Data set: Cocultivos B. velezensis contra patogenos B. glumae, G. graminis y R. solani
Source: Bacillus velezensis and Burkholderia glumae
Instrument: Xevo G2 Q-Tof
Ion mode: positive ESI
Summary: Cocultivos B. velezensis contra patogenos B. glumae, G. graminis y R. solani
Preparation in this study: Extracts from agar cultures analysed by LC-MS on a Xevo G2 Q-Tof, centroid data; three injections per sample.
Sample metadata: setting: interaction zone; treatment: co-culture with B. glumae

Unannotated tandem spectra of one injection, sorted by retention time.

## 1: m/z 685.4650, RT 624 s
199.1860 100;
227.1817 61;
86.0995 59;
201.1283 45;
328.1948 23;
185.1696 18;
215.1065 17;
229.1277 17;
342.2127 13;
183.1189 11;
200.1885 10;
395.2831 8;
267.2439 8;
154.1605 8;
202.1352 7;
245.1970 7;
326.2542 6;
296.2040 6;
169.1012 4;
72.0859 4;
295.2485 4

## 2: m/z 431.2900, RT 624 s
431.2861 100;
149.0280 68;
287.1670 32;
300.0526 16;
252.0602 15;
266.0880 13;
274.0668 13;
274.0391 12;
288.1746 11;
286.0328 10;
150.0326 8;
273.0258 7;
403.1741 7;
267.0923 6;
91.0569 6;
230.1182 6;
302.0648 5;
122.0668 5;
294.3406 5;
276.1498 4;
285.0596 4;
123.0690 4

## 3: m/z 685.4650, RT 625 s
199.1872 100;
201.1288 79;
86.1005 76;
227.1832 73;
185.1703 35;
229.1270 24;
328.1909 18;
200.1924 15;
245.1946 12;
215.1107 10;
72.0842 9;
136.0598 9;
342.2092 8;
187.1098 8;
267.2755 7;
183.1177 7;
611.4360 7;
350.2468 7;
441.2828 6;
154.1665 6;
202.1376 6;
267.2448 6

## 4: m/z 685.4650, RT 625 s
199.1846 100;
86.0997 76;
227.1820 56;
201.1277 55;
215.1096 20;
183.1183 17;
229.1202 16;
328.1928 15;
154.1631 10;
118.0658 8;
283.1870 8;
441.2831 8;
213.1733 8;
267.2508 8;
185.1704 7;
268.2568 6;
281.2273 6;
296.2097 6;
95.0872 6;
245.1922 6;
295.2442 6;
228.1889 5

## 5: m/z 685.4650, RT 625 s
199.1866 100;
86.1008 73;
227.1815 58;
201.1294 54;
328.1968 19;
215.1059 16;
228.1840 15;
229.1237 14;
185.1680 13;
279.1742 12;
202.1296 11;
254.2179 11;
183.1227 10;
360.2201 7;
296.2050 7;
267.2495 7;
213.1613 6;
169.1017 6;
342.1996 5;
297.1869 5;
72.0849 5;
138.0977 5

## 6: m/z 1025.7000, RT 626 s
227.1817 100;
86.0999 78;
338.2397 75;
199.1863 69;
339.2442 68;
357.2547 61;
470.3408 58;
356.2504 56;
201.1294 49;
442.2836 39;
328.1937 39;
228.1844 36;
441.2803 34;
200.1871 32;
342.2095 31;
329.1964 31;
452.3266 30;
469.3373 29;
471.3444 29;
583.4242 27;
229.1241 25;
687.4700 22

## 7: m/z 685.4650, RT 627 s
199.1850 100;
227.1811 69;
201.1264 52;
86.0991 46;
328.1971 35;
342.2122 27;
229.1230 24;
154.1666 17;
185.1720 16;
267.2498 15;
245.1876 14;
183.1203 12;
186.0987 11;
228.1800 11;
200.1843 11;
216.1051 11;
441.2745 10;
213.1664 10;
215.1015 9;
72.0865 8;
439.0371 8;
141.1137 7

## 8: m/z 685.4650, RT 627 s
199.1882 100;
86.1002 84;
201.1302 64;
227.1798 53;
328.1957 35;
229.1247 28;
342.2056 25;
185.1676 24;
183.1196 18;
154.1634 18;
267.2503 18;
444.3568 17;
245.1919 16;
213.1735 16;
215.1073 16;
199.2145 13;
298.2694 13;
132.0982 12;
413.2763 12;
441.2787 10;
397.2592 10;
202.1326 9

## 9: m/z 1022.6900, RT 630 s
338.2397 100;
356.2511 88;
469.3357 78;
227.1814 75;
441.2798 64;
199.1866 61;
328.1946 60;
86.0995 50;
201.1295 48;
451.3273 47;
342.2095 43;
685.4625 38;
229.1243 35;
582.4243 27;
395.2738 21;
245.1923 18;
339.2436 16;
564.4078 13;
185.1691 12;
455.3009 12;
213.1637 12;
326.2546 12

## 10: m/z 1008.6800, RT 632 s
227.1810 100;
338.2393 88;
356.2533 83;
441.2793 79;
328.1942 69;
86.0997 56;
469.3383 55;
201.1300 50;
342.2197 48;
199.1841 47;
395.2722 34;
451.3256 34;
455.3215 32;
671.4423 31;
229.1240 30;
185.1690 30;
231.1770 26;
568.4103 23;
269.1889 23;
427.3175 22;
183.1198 21;
339.2414 17

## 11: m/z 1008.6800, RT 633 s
328.1959 100;
356.2498 92;
338.2374 87;
441.2820 81;
199.1861 76;
469.3350 73;
86.0993 66;
201.1284 66;
227.1807 60;
342.2069 56;
451.3246 42;
229.1247 37;
329.2004 30;
437.3230 27;
470.3350 27;
554.3690 24;
346.2032 24;
395.2672 23;
296.2015 23;
413.2810 22;
231.1775 22;
310.2451 20

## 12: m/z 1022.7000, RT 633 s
338.2410 100;
227.1815 79;
356.2523 78;
441.2813 66;
328.1942 64;
469.3372 61;
199.1859 55;
86.1001 55;
201.1284 46;
451.3269 39;
685.4622 38;
229.1241 36;
342.2094 30;
582.4233 27;
245.1933 24;
395.2742 20;
339.2428 16;
554.3653 14;
360.2238 14;
185.1702 13;
283.2099 12;
686.4662 12

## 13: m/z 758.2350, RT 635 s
281.0582 100;
341.0266 44;
147.0703 38;
221.0908 25;
326.9729 21;
282.0594 21;
149.0501 20;
207.0385 14;
342.0267 13;
267.0067 9;
355.0794 8;
415.0476 7;
283.0581 7;
73.0504 7;
324.9958 7;
343.0223 5;
265.0254 4;
327.9780 4

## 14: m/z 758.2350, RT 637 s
281.0584 100;
341.0269 45;
147.0702 29;
221.0896 24;
149.0501 17;
326.9737 16;
282.0590 15;
207.0389 13;
342.0273 11;
267.0068 10;
415.0474 8;
465.3632 8;
355.0803 7;
283.0555 6;
73.0505 5;
315.1135 5;
265.0274 5;
268.9834 4;
327.9755 4;
343.0231 4;
324.9974 4

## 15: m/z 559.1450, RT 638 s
559.1444 100;
406.1745 1

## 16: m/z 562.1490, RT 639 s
562.1422 100;
283.2621 2;
89.0618 2;
131.0699 1;
236.1289 1;
282.2832 1;
71.0926 1;
475.0079 1;
416.8520 1;
86.0917 1;
117.0872 1;
244.0378 1;
147.1237 1;
488.3652 1;
386.2061 1

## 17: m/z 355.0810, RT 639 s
267.0088 100;
73.0509 100;
250.9768 62;
268.9884 35;
266.0222 30;
251.9671 26;
113.0462 24;
222.9475 23;
99.0693 21;
75.0300 19;
253.9446 19;
268.0069 19;
268.9735 15;
256.9289 15;
113.0761 14;
120.0806 14;
178.9713 13;
254.9366 13;
252.9738 13;
77.0115 11;
240.9577 11;
175.0843 10

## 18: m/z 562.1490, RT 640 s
562.1437 100;
199.0952 2;
283.2646 2;
548.2435 2;
89.0604 1;
283.2819 1;
147.0778 1;
443.0287 1;
555.8665 1;
340.0898 1;
545.1274 1;
291.9866 1;
298.2820 1;
305.9979 1;
327.9911 1;
304.2057 1;
254.2393 1;
180.9587 1;
249.0798 1;
545.0896 1

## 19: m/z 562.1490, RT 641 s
562.1454 100;
89.0649 3;
333.1896 3;
560.4341 2;
377.2022 2;
138.0685 2;
335.1908 2;
555.1676 1;
289.1273 1;
240.2384 1;
119.0915 1;
560.3818 1;
163.0893 1;
168.0850 1;
105.0770 1;
83.0961 1;
527.3908 1;
160.1110 1;
355.6984 1;
505.3222 1;
545.1865 1

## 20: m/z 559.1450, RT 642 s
559.1412 100;
141.1113 1;
549.0900 1;
289.1669 1

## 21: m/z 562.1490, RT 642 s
562.1412 100;
139.0795 6;
419.2342 4;
556.2350 3;
133.0891 3;
150.1361 3;
388.1111 3;
138.0663 2;
212.0634 2;
302.2222 2;
482.9290 2;
138.0735 2;
527.3822 2;
459.9646 2;
183.1171 2;
377.1366 2;
178.1118 2;
263.2411 2;
277.1249 2;
356.2475 2;
423.2543 2

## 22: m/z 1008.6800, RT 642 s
356.2509 100;
338.2410 96;
328.1958 80;
227.1806 79;
441.2817 64;
199.1863 50;
469.3394 47;
229.1239 40;
342.2108 37;
86.0998 35;
451.3283 33;
201.1291 31;
671.4469 30;
582.4251 25;
395.2744 24;
185.1707 22;
339.2416 20;
231.1754 20;
213.1652 20;
568.4088 17;
396.2541 14;
357.2562 14

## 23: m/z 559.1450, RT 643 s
559.1439 100;
133.0909 1;
481.7699 1;
89.0662 1;
227.1300 1;
377.2281 1

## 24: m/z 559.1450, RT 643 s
559.1406 100;
377.2280 1;
525.2974 1;
240.1932 1;
174.1261 1;
321.1805 1;
333.2070 1;
550.4037 1;
387.2943 1;
334.1899 1;
240.2445 1

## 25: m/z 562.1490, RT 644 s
562.1444 100;
138.0743 12;
388.2888 11;
385.2460 8;
462.0994 8;
95.0793 7;
544.5007 7;
426.0083 7;
175.1368 6;
377.2666 6;
502.3773 6;
133.0752 5;
445.7345 5;
163.1501 5;
89.0634 5;
105.0701 4;
292.1087 4;
388.3068 4;
436.7939 4;
472.2394 4;
555.1960 4;
103.9648 4

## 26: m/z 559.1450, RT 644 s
559.1436 100;
89.0657 1;
553.9553 1;
501.3824 1;
270.0178 1;
388.2893 1;
216.1488 1;
273.1345 1;
504.2402 1;
162.0268 1;
174.1328 1;
498.1346 1;
181.1121 1;
138.0698 1;
405.1500 1;
309.1394 1;
425.1243 1

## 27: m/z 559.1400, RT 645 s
559.1403 100;
387.2845 4;
285.0647 2;
382.1065 1;
284.1338 1;
499.3783 1;
251.0877 1;
220.9414 1;
514.4537 1;
173.1279 1;
178.0487 1;
326.8990 1;
334.0234 1;
498.2639 1;
387.3146 1;
501.4022 1;
528.8099 1;
209.1410 1;
168.1183 1;
219.0596 1;
402.9482 1;
458.3169 1

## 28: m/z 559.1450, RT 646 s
559.1415 100;
387.2911 11;
199.1375 5;
283.0884 4;
238.0930 3;
90.0611 3;
214.1726 3;
388.3018 3;
227.0378 3;
487.1274 2;
187.1187 2;
312.1321 2;
89.0626 2;
552.7705 2;
106.0727 2;
190.0327 2;
323.0883 2;
357.2425 2;
487.1532 2;
286.0145 2;
399.3264 2;
232.0524 2

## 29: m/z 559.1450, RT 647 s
559.1437 100;
387.2815 13;
267.0159 5;
388.2974 5;
420.4381 4;
256.9524 4;
456.0909 4;
375.3071 3;
389.2971 3;
138.0594 3;
406.2888 3;
344.1362 2;
138.0685 2;
137.0441 2;
150.1161 2;
174.1295 2;
323.2053 2;
359.2307 2;
318.0869 2;
408.1107 2;
166.9830 2;
177.1179 2

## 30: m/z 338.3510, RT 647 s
93.0739 100;
83.0904 69;
97.1054 55;
69.0725 44;
121.1054 33;
95.0885 33;
81.0746 32;
135.1226 26;
97.0697 26;
107.0890 25;
111.0842 25;
91.0580 23;
72.0858 20;
77.0432 20;
67.0581 18;
100.0802 16;
108.0928 15;
114.0966 15;
123.1226 14;
149.1392 11;
79.0578 9;
100.1177 9

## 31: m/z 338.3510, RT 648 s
83.0896 100;
97.0700 86;
97.1055 80;
95.0880 73;
81.0729 70;
109.1037 60;
93.0752 55;
107.0880 49;
121.1056 46;
69.0729 40;
79.0600 37;
135.1210 35;
91.0592 32;
100.0786 31;
71.0898 28;
77.0434 26;
86.0650 24;
85.1037 23;
67.0574 22;
105.0736 22;
149.1345 21;
82.0780 20

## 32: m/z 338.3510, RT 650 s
95.0897 100;
97.1043 80;
83.0897 77;
93.0733 65;
81.0745 58;
79.0571 56;
121.1051 55;
107.0894 47;
91.0573 40;
69.0735 39;
97.0673 35;
135.1220 27;
77.0444 21;
100.0777 18;
109.1068 18;
128.1119 15;
111.0847 14;
85.1042 12;
111.1213 11;
114.0931 11;
125.1011 10;
149.1412 9

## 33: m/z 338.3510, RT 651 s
83.0886 100;
93.0729 71;
95.0886 61;
81.0742 56;
97.1055 53;
79.0564 43;
107.0890 42;
121.1045 41;
69.0727 40;
135.1211 32;
97.0692 31;
114.0947 29;
111.0840 26;
100.0802 22;
149.1354 21;
109.1050 20;
85.1032 17;
67.0569 16;
77.0419 16;
91.0565 15;
296.3429 13;
86.0628 13

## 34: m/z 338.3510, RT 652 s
95.0879 100;
83.0898 90;
107.0886 75;
97.1048 72;
93.0737 68;
81.0745 61;
121.1046 59;
79.0583 52;
69.0731 45;
109.1054 40;
97.0686 38;
91.0576 35;
111.0860 32;
149.1374 32;
100.0787 29;
135.1206 27;
67.0578 25;
114.0954 21;
111.1198 20;
125.1008 18;
86.1015 18;
139.1158 12

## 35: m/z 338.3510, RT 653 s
83.0898 100;
93.0738 83;
95.0888 83;
97.1042 79;
81.0730 64;
69.0737 55;
79.0579 50;
135.1205 44;
107.0887 44;
100.0791 38;
97.0695 36;
91.0582 30;
109.1040 29;
121.1038 26;
111.0824 24;
86.0632 20;
296.3343 19;
67.0580 19;
125.1009 19;
77.0434 19;
86.0993 16;
55.0583 14

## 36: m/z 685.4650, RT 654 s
199.1859 100;
86.0997 50;
201.1300 40;
227.1821 38;
328.1946 18;
228.1780 15;
185.1686 11;
229.1254 10;
200.1875 10;
213.1645 10;
215.1079 8;
342.2076 8;
245.1878 8;
183.1155 7;
187.1119 6;
155.1221 5;
441.2729 5;
154.1641 5;
267.2535 5;
202.1343 4;
283.1878 4;
296.2004 4

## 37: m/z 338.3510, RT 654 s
83.0893 100;
95.0900 95;
81.0731 94;
107.0901 89;
97.1050 73;
93.0731 67;
69.0730 60;
109.1028 57;
97.0694 45;
79.0587 42;
121.1045 41;
135.1241 38;
77.0414 37;
67.0566 32;
100.0793 28;
111.0849 22;
86.0622 21;
91.0604 16;
71.0883 16;
98.1068 14;
111.1217 13;
86.0998 13

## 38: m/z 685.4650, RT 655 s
199.1861 100;
227.1806 55;
86.1003 54;
201.1303 49;
200.1913 16;
328.1913 15;
185.1714 15;
229.1270 14;
183.1171 14;
215.1065 12;
245.1957 8;
154.1654 8;
267.2465 7;
329.2061 7;
395.2785 6;
246.2025 6;
441.2821 6;
228.1866 6;
295.2469 6;
213.1613 5;
202.1331 5;
87.1010 5

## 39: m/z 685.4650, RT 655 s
199.1859 100;
86.1005 76;
201.1291 61;
227.1815 45;
229.1263 21;
185.1707 19;
328.1964 18;
202.1313 12;
267.2513 12;
342.2073 11;
154.1630 10;
215.1074 9;
228.1841 8;
183.1180 8;
245.1949 7;
296.2023 7;
213.1672 6;
200.1861 5;
441.2744 4;
138.0947 4;
395.2718 4;
230.1270 4

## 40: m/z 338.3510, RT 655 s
93.0728 100;
83.0893 97;
81.0729 70;
95.0892 65;
97.1048 64;
79.0579 50;
91.0588 45;
97.0690 44;
107.0900 42;
69.0734 33;
100.0787 30;
111.0860 27;
82.0777 20;
67.0580 18;
135.1225 18;
109.1068 18;
121.1040 14;
111.1188 13;
72.0824 13;
338.3513 13;
77.0423 12;
123.1235 12

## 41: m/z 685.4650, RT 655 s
199.1857 100;
86.0997 62;
201.1297 45;
227.1842 44;
328.1971 24;
229.1230 17;
213.1675 13;
200.1908 11;
185.1710 9;
267.2549 7;
183.1200 7;
154.1683 7;
215.0991 6;
295.2477 6;
296.2047 5;
155.1209 5;
329.1949 4

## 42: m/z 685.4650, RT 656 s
199.1873 100;
86.1003 64;
227.1805 61;
201.1287 61;
328.1970 17;
229.1243 17;
183.1173 15;
213.1615 13;
215.1109 12;
267.2517 11;
187.1110 8;
296.2044 8;
185.1704 7;
200.1816 5;
342.2155 5;
154.1671 5;
245.1933 5;
246.1887 5;
141.1098 4;
228.1892 4;
295.2423 4;
253.2363 4

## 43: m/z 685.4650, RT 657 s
199.1867 100;
227.1798 55;
86.0993 50;
201.1295 49;
328.1932 24;
229.1248 19;
185.1717 15;
183.1165 14;
342.2122 13;
215.1091 11;
267.2522 11;
213.1663 9;
200.1889 8;
154.1647 7;
296.2047 6;
297.1967 5;
253.2335 4;
187.1128 4;
245.1934 4;
155.1239 4;
202.1329 4;
281.2385 4

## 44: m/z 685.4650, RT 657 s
199.1846 100;
86.0999 78;
201.1285 60;
227.1826 60;
328.1964 19;
200.1904 17;
228.1829 10;
245.1946 10;
154.1637 10;
296.2032 9;
229.1251 9;
185.1720 8;
187.1171 7;
213.1607 6;
215.1023 5;
132.1067 5;
87.1053 5;
183.1184 4;
441.2723 4

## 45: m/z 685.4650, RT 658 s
199.1862 100;
227.1810 65;
201.1290 63;
86.1005 61;
229.1236 25;
185.1661 19;
328.1936 17;
342.2110 15;
213.1632 12;
154.1621 10;
200.1913 9;
215.1081 9;
183.1210 9;
72.0842 8;
296.2013 7;
141.1083 6;
245.1856 6;
187.1149 5;
169.1032 5;
202.1326 5;
395.2719 4;
343.2111 4

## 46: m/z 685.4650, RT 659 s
199.1872 100;
227.1827 62;
86.1003 61;
201.1315 50;
183.1167 20;
328.1917 19;
267.2491 17;
245.1919 13;
215.1115 12;
185.1705 12;
229.1193 11;
342.2105 11;
200.1879 11;
213.1652 10;
202.1297 7;
154.1642 7;
296.2029 6;
396.2643 6;
281.2314 6;
228.1841 5;
253.2327 5;
187.1119 5

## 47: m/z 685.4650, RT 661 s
199.1861 100;
201.1305 67;
227.1805 60;
86.1005 59;
229.1240 17;
328.1929 15;
267.2419 14;
296.2035 13;
154.1647 11;
342.2107 11;
185.1694 11;
396.2780 11;
282.1836 11;
215.1101 10;
183.1148 10;
228.1894 9;
297.1988 8;
200.1897 8;
413.2852 7;
87.1009 6;
441.2701 6;
155.1258 6

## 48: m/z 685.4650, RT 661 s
199.1865 100;
86.0993 66;
201.1286 65;
227.1828 46;
328.1911 24;
229.1248 20;
185.1716 13;
200.1883 10;
215.1097 10;
154.1622 8;
213.1664 7;
245.1900 6;
281.2284 6;
228.1822 6;
295.2419 6;
267.2477 6;
342.2078 5;
329.1963 5;
325.1829 5;
187.1203 4;
155.1191 4;
283.1660 4

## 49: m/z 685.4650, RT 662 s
199.1868 100;
86.1006 69;
227.1822 59;
201.1284 47;
328.1906 30;
342.2128 19;
229.1244 19;
185.1685 18;
183.1182 13;
329.2023 12;
228.1898 10;
215.1069 8;
187.1153 8;
200.1898 8;
267.2521 7;
296.2038 7;
395.2656 6;
245.1949 6;
202.1344 6;
213.1666 5;
343.2180 5;
396.2617 4

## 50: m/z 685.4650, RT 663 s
199.1860 100;
201.1273 73;
86.0999 73;
227.1825 68;
328.1978 30;
229.1279 27;
185.1708 14;
295.2501 14;
267.2534 14;
169.1009 13;
200.1902 11;
283.1697 11;
296.2077 10;
154.1641 10;
342.2077 9;
183.1186 9;
329.1935 8;
213.1611 7;
281.2246 7;
228.1896 7;
125.0966 7;
441.2807 6

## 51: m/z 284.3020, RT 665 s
88.0801 100;
102.0948 90;
284.3026 49;
74.0650 32;
116.1097 22;
156.9652 21;
95.0813 20;
82.0764 15;
130.1245 15;
260.1486 14;
144.1469 13;
69.0736 12;
250.9952 12;
111.0831 11;
89.0835 11;
106.0882 10;
248.9973 9;
205.0168 8;
83.0522 8;
100.0796 8;
79.0542 7;
172.1723 7

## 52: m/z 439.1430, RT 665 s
204.0930 100;
172.1193 82;
116.0567 37;
140.1475 31;
267.0213 25;
162.0408 16;
170.1024 14;
287.0299 14;
266.0117 11;
285.0359 9;
234.0414 9;
269.0211 7;
205.0910 7;
148.0284 6;
190.0709 6;
239.9810 6;
268.0167 6;
224.9729 5;
237.9819 5;
439.1398 5;
218.0122 5;
173.1225 5

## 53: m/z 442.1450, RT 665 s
116.0571 100;
172.1214 37;
204.0934 24;
140.1468 22;
192.0675 10;
287.0349 10;
117.0604 10;
118.0530 9;
59.9936 8;
206.0891 8;
269.0201 8;
164.0384 8;
173.1279 7;
270.0089 7;
205.0943 6;
239.9846 6;
220.0159 6;
170.1048 6;
236.0419 5

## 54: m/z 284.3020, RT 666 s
102.0944 100;
88.0784 84;
97.0647 27;
130.1265 23;
85.1042 23;
93.0740 22;
186.1908 16;
70.0702 13;
106.0918 11;
249.9855 11;
71.0885 11;
203.0722 11;
95.0908 10;
81.0730 9;
77.0432 9;
192.9837 9;
69.0714 9;
156.9596 9;
79.0614 8;
74.0648 8;
200.2116 8;
86.1038 7

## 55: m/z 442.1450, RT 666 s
116.0566 100;
172.1201 34;
204.0943 26;
140.1479 23;
59.9906 12;
269.0219 11;
206.0892 9;
173.1205 9;
117.0595 9;
287.0354 8;
98.1005 7;
164.0396 6;
141.1507 6;
205.0956 5;
118.0548 5;
226.9721 4;
162.0387 4;
84.0854 4

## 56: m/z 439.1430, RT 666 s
204.0927 100;
172.1195 89;
140.1482 39;
116.0564 34;
267.0216 18;
162.0399 17;
285.0363 14;
269.0197 10;
205.0945 7;
287.0311 7;
218.0107 6;
234.0441 6;
173.1208 6;
170.1044 5;
268.0197 5;
236.0408 5;
190.0695 4;
266.0141 4;
206.0904 4;
237.9826 4

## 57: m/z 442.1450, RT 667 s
116.0567 100;
172.1206 36;
204.0922 33;
140.1474 18;
269.0235 14;
287.0279 10;
98.1005 9;
117.0600 9;
84.0841 9;
164.0356 7;
174.1180 7;
206.0884 6;
236.0383 6;
118.0527 6;
162.0391 6;
147.0714 5;
268.0179 5;
59.9937 5;
205.0988 4

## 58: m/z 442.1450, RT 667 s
116.0567 100;
172.1203 45;
204.0928 26;
140.1479 22;
206.0888 11;
164.0373 10;
98.0995 8;
236.0420 8;
269.0210 7;
117.0614 7;
118.0542 7;
162.0380 7;
205.0912 7;
173.1256 6;
59.9937 5;
226.9755 5;
179.9769 4

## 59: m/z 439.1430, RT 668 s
204.0931 100;
172.1198 100;
140.1472 45;
116.0567 41;
267.0228 30;
285.0359 18;
162.0413 14;
266.0151 13;
205.0936 10;
287.0289 10;
234.0426 10;
268.0172 9;
236.0426 8;
173.1262 8;
170.1034 8;
164.0364 7;
269.0205 6;
148.0240 5;
162.0282 5;
202.0748 5;
224.9757 5;
206.0839 4

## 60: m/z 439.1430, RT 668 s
116.0568 100;
172.1204 35;
204.0934 31;
140.1482 20;
267.0255 7;
285.0335 6;
98.0981 6;
84.0850 5;
59.9942 5;
162.0425 4

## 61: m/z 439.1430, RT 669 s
116.0563 100;
172.1197 37;
204.0918 36;
140.1489 18;
173.1194 6;
170.1068 5;
162.0410 5;
59.9920 5;
267.0206 4;
98.1007 4;
266.0157 4;
269.0251 4

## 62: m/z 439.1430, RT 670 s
116.0563 100;
172.1207 41;
204.0914 35;
140.1489 19;
267.0199 9;
98.1016 7;
89.0647 6;
117.0585 6;
162.0402 4

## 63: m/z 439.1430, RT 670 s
116.0562 100;
140.1482 32;
172.1188 29;
204.0937 26;
266.0226 12;
267.0251 10;
84.0839 9;
162.0402 8;
226.9633 8;
117.0608 6;
59.9948 6;
89.0611 6;
57.0712 6;
205.0942 5;
269.0208 5;
174.1148 5;
98.1027 4;
180.9868 4;
236.0423 4
